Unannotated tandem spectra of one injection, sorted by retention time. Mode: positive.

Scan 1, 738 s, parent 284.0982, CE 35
[152.0307] 100

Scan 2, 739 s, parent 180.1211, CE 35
[86.1140] 8
[106.9609] 3
[112.1307] 100
[134.0852] 6
[136.1519] 3
[137.9878] 11
[139.1543] 6
[144.1493] 2
[145.0566] 3
[148.1030] 6
[152.1598] 12
[153.1992] 3
[156.9791] 5
[157.8155] 15
[158.9181] 21
[162.1431] 46
[163.0749] 25
[170.8795] 12

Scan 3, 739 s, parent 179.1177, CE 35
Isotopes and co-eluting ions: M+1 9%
[85.0620] 3
[89.1175] 3
[90.8755] 4
[103.1266] 4
[112.0743] 4
[116.9850] 5
[121.1462] 6
[133.1056] 18
[135.0442] 5
[138.1338] 16
[149.8326] 2
[150.9650] 55
[155.1273] 3
[157.9599] 11
[158.8840] 3
[161.1458] 100
[162.1206] 11
[163.1982] 3

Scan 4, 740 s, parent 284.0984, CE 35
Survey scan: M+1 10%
[152.0558] 100

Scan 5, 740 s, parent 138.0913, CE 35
[121.0942] 100

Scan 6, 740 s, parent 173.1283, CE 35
[77.0250] 5
[89.0641] 2
[95.0690] 4
[100.9899] 7
[111.1156] 2
[113.9952] 4
[117.0015] 6
[121.0632] 1
[129.1155] 6
[130.1433] 19
[131.1360] 19
[132.1111] 91
[141.0691] 52
[145.1836] 44
[155.0610] 100
[156.1272] 77
[159.8418] 2
[160.8363] 3

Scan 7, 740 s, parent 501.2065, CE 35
[160.1112] 66
[177.1297] 38
[201.2420] 4
[202.1635] 6
[219.0916] 4
[226.2024] 3
[274.2141] 3
[303.2399] 4
[304.2633] 3
[310.1329] 3
[321.1718] 4
[322.2302] 31
[339.1490] 100
[381.1588] 5
[465.1868] 3
[472.1195] 3
[483.3388] 10
[484.2621] 34

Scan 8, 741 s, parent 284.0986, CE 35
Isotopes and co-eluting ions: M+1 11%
[152.1944] 100

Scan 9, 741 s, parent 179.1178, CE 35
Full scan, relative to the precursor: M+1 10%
[58.9995] 7
[73.0990] 12
[91.0171] 5
[105.1356] 3
[133.1294] 60
[135.0520] 7
[137.0017] 39
[138.0610] 40
[139.1471] 4
[142.9555] 7
[147.1595] 47
[148.1610] 9
[151.0176] 100
[155.9516] 18
[158.0878] 57
[164.8859] 9
[165.8233] 19
[166.8604] 24

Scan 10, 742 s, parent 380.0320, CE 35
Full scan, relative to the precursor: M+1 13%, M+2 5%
[311.9276] 100

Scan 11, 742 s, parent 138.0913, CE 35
[121.0980] 100

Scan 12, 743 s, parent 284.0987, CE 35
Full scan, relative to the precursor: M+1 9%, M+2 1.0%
[152.0774] 100

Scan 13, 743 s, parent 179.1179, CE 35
[83.0740] 3
[120.9635] 6
[129.1242] 8
[133.0886] 39
[135.1790] 22
[135.9942] 3
[138.0657] 22
[147.0507] 47
[151.0481] 65
[152.0776] 2
[156.0448] 5
[158.1448] 40
[158.8500] 6
[161.1049] 100
[162.1349] 50
[163.1391] 4
[166.9482] 27
[169.9360] 13

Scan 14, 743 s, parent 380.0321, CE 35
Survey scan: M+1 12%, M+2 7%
[311.8917] 100

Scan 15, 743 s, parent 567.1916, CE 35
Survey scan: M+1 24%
[283.9687] 100
[302.2498] 1

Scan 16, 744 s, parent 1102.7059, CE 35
[339.2023] 10
[485.3384] 16
[486.3022] 20
[504.7754] 10
[607.2896] 10
[608.3267] 13
[647.2235] 13
[648.3555] 22
[665.2874] 79
[666.2417] 100
[746.3768] 6
[835.5043] 5
[892.3718] 13
[893.4064] 10
[971.5360] 12
[989.5129] 10
[1044.2804] 25
[1084.5872] 60

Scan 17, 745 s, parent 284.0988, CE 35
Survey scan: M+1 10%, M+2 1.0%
[152.0592] 100

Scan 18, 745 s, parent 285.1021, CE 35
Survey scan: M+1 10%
[152.1003] 82
[153.0880] 100

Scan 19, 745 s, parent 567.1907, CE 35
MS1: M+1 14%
[284.0452] 100
[404.7607] 1
[415.7211] 1
[434.4322] 2
[549.1813] 2

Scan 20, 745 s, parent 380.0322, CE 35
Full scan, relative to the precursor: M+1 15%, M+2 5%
[311.9700] 100

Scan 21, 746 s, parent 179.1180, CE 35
[70.0952] 16
[86.0891] 9
[107.1482] 7
[133.0238] 29
[137.1484] 75
[138.0790] 91
[151.0559] 100
[161.1294] 87
[163.0969] 55
[168.0250] 21

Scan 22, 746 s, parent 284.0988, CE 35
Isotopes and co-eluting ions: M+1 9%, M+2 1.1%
[152.0398] 100

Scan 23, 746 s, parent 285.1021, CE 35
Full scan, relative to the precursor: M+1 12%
[152.0297] 76
[153.0441] 100

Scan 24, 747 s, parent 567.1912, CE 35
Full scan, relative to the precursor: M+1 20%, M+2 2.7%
[284.0112] 100

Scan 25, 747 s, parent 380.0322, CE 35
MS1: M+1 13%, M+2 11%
[311.9510] 100

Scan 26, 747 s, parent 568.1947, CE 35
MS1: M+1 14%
[249.1761] 9
[284.0007] 100
[285.1278] 71
[302.2791] 3
[334.1825] 6
[337.7542] 7
[365.0021] 4
[404.4728] 20
[406.1646] 9
[419.0131] 11
[421.1505] 6
[435.1928] 6
[436.0211] 15
[497.8998] 6
[503.1359] 16
[515.7888] 6
[546.6007] 20
[549.9539] 41

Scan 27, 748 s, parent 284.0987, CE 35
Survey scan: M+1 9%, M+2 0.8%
[152.0589] 100

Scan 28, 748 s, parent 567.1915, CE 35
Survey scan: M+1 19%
[284.0548] 100

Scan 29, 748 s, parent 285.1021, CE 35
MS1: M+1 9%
[152.0721] 83
[153.0718] 100

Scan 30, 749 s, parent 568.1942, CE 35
[162.1093] 2
[284.0883] 88
[285.1157] 100
[299.9237] 2
[334.0226] 3
[355.2953] 2
[359.1226] 4
[376.1383] 3
[421.1122] 4
[436.0697] 2
[450.2449] 2
[470.1161] 4
[532.1831] 5
[540.1158] 7
[549.0178] 3
[550.0712] 3
[551.1533] 6
[559.7217] 5

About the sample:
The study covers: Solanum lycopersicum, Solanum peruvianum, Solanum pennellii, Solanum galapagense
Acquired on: LTQ-FT (Thermo Fisher Scientific)
This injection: organism: Solanum peruvianum; tissue: fruit; cultivar: LA3858
Study: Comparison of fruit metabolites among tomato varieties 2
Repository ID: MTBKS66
